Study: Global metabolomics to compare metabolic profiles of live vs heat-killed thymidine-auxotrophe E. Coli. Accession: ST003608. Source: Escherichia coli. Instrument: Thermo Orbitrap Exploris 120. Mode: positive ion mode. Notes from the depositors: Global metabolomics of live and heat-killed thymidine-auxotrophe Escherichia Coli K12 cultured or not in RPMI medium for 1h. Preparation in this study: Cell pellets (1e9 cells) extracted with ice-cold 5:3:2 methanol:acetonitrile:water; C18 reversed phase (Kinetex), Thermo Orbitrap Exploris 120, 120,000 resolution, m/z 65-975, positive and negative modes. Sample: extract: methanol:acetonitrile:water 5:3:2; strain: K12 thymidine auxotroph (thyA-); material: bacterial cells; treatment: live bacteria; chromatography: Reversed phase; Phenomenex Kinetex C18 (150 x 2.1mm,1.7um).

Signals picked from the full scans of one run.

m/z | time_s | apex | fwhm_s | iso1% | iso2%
250.972 | 239 | 7.8e4 | 2 | - | -
105.520 | 239 | 1.8e5 | 2 | - | -
425.215 | 239 | 1.7e5 | 11 | - | -
258.886 | 239 | 1.3e5 | 7 | - | -
288.891 | 239 | 1.0e5 | 4 | - | -
143.040 | 239 | 1.0e5 | 36 | - | -
300.921 | 239 | 9.7e4 | 8 | - | -
810.638 | 239 | 8.1e4 | 8 | - | -
214.040 | 239 | 7.8e4 | 9 | - | -
225.987 | 239 | 6.6e4 | 5 | - | -
181.988 | 239 | 5.5e4 | 2 | - | -
119.086 | 240 | 2.2e5 | 33 | - | -
166.991 | 240 | 1.1e5 | 5 | - | -
117.935 | 240 | 1.1e5 | 10 | - | -
85.084 | 240 | 1.0e5 | 4 | - | -
153.011 | 240 | 8.6e4 | 8 | - | -
255.939 | 240 | 7.0e4 | 4 | - | -
145.930 | 240 | 5.4e4 | 4 | - | -
242.035 | 240 | 4.5e5 | 19 | - | -
204.967 | 240 | 3.9e5 | 22 | - | -
449.814 | 240 | 1.0e5 | 10 | - | -
213.946 | 240 | 8.4e4 | 7 | - | -
408.788 | 240 | 6.7e4 | 6 | - | -
120.526 | 240 | 5.9e4 | 3 | - | -
156.991 | 240 | 7.6e5 | 8 | - | -
130.967 | 240 | 5.7e5 | 22 | - | -
143.959 | 240 | 1.7e5 | 3 | - | -
133.975 | 240 | 1.0e5 | 3 | - | -
261.491 | 240 | 9.8e4 | 5 | - | -
137.038 | 240 | 9.5e4 | 7 | - | -
312.943 | 240 | 7.0e4 | 3 | - | -
173.960 | 240 | 6.7e4 | 9 | - | -
253.216 | 240 | 5.0e4 | 3 | - | -
107.020 | 240 | 2.4e5 | 19 | - | -
154.995 | 240 | 1.3e5 | 7 | - | -
101.012 | 240 | 1.0e5 | 3 | - | -
136.462 | 240 | 5.8e4 | 2 | - | -
219.019 | 241 | 3.2e5 | 12 | - | -
101.509 | 241 | 2.6e5 | 4 | - | -
119.029 | 241 | 2.2e5 | 7 | - | -
138.480 | 241 | 1.7e5 | 8 | - | -
149.956 | 241 | 1.7e5 | 10 | - | -
96.961 | 241 | 1.4e5 | 6 | - | -
83.536 | 241 | 1.3e5 | 5 | - | -
481.725 | 241 | 7.7e4 | 4 | - | -
173.957 | 241 | 6.0e4 | 2 | - | -
109.524 | 241 | 3.8e5 | 2 | - | -
196.994 | 241 | 1.4e5 | 8 | - | -
217.003 | 241 | 9.9e4 | 6 | - | -
148.977 | 241 | 4.1e5 | 27 | - | -
114.972 | 241 | 1.3e5 | 8 | - | -
100.112 | 241 | 6.4e4 | 9 | - | -
215.024 | 241 | 4.9e4 | 4 | - | -
154.986 | 241 | 1.1e5 | 2 | - | -
76.039 | 241 | 6.7e4 | 6 | - | -
132.004 | 241 | 6.3e4 | 6 | - | -
171.138 | 241 | 5.8e4 | 2 | - | -
92.006 | 241 | 5.4e4 | 3 | - | -
256.263 | 241 | 4.9e4 | 2 | - | -
155.003 | 242 | 2.2e5 | 7 | - | -
131.035 | 242 | 1.5e5 | 2 | - | -
119.516 | 242 | 8.1e4 | 6 | - | -
141.955 | 242 | 7.2e4 | 2 | - | -
86.007 | 242 | 6.7e4 | 5 | - | -
157.976 | 242 | 6.6e4 | 2 | - | -
163.491 | 242 | 5.7e4 | 2 | - | -
336.803 | 242 | 5.4e4 | 2 | - | -
202.971 | 242 | 5.1e4 | 2 | - | -
133.033 | 242 | 4.2e4 | 6 | - | -
114.961 | 242 | 3.8e4 | 2 | - | -
124.978 | 242 | 3.8e4 | 1 | - | -
202.012 | 242 | 1.4e5 | 4 | - | -
318.908 | 242 | 6.0e4 | 1 | - | -
290.913 | 242 | 4.2e4 | 5 | - | -
156.994 | 242 | 4.0e4 | 3 | - | -
93.004 | 242 | 3.6e4 | 3 | - | -
143.959 | 242 | 1.4e5 | 2 | - | -
120.037 | 242 | 1.1e5 | 3 | - | -
190.993 | 242 | 1.1e5 | 14 | - | -
329.160 | 242 | 6.8e4 | 1 | - | -
172.995 | 242 | 5.9e4 | 3 | - | -
100.014 | 242 | 1.9e5 | 8 | - | -
91.028 | 242 | 1.1e5 | 2 | - | -
288.892 | 242 | 7.0e4 | 11 | - | -
261.465 | 242 | 6.1e4 | 8 | - | -
74.060 | 242 | 6.0e4 | 11 | - | -
185.023 | 242 | 5.0e4 | 2 | - | -
316.891 | 242 | 5.0e4 | 3 | - | -
70.013 | 243 | 2.1e5 | 3 | - | -
91.009 | 243 | 1.4e5 | 9 | - | -
236.939 | 243 | 1.2e5 | 9 | - | -
167.982 | 243 | 1.1e5 | 9 | - | -
185.985 | 243 | 9.9e4 | 4 | - | -
101.012 | 243 | 9.0e4 | 2 | - | -
175.492 | 243 | 7.2e4 | 3 | - | -
121.966 | 243 | 4.1e4 | 2 | - | -
193.999 | 243 | 3.9e4 | 2 | - | -
217.998 | 243 | 2.8e5 | 16 | - | -
114.967 | 243 | 2.8e5 | 4 | - | -
115.964 | 243 | 7.1e5 | 5 | - | -
